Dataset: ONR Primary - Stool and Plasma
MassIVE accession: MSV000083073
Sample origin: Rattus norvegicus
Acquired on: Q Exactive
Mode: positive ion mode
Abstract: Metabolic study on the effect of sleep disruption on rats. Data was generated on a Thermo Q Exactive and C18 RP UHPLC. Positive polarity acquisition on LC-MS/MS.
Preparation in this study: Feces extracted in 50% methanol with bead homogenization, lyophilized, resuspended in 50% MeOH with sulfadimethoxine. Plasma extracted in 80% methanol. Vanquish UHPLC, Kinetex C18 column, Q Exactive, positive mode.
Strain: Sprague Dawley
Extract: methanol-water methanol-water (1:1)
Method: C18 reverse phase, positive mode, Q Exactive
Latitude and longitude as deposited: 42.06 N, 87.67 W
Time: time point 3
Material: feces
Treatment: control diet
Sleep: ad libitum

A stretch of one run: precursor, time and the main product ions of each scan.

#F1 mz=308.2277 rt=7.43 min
mz,intensity
95.086,66
308.227,999

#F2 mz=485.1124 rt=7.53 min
mz,intensity
448.308,59
467.306,61
485.112,999

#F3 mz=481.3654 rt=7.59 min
mz,intensity
62.969,11
123.135,17
191.104,210
192.109,20
198.958,16
313.249,48
313.678,17
329.245,122
419.396,18
481.365,999

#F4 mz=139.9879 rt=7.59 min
mz,intensity
56.966,90
57.936,147
72.938,30
74.097,295
98.962,71
98.985,24
113.964,47
114.089,34
116.972,999
139.988,71

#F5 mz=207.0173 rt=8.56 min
mz,intensity
115.964,999
116.972,60
124.087,35
131.974,23
133.975,453
148.087,22
156.991,80
165.113,114
165.991,49
184.001,171

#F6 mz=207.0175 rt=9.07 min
mz,intensity
83.061,26
115.964,999
116.972,49
124.087,40
133.975,468
138.980,30
148.087,48
156.991,72
165.114,132
165.991,73
166.097,42
184.001,131
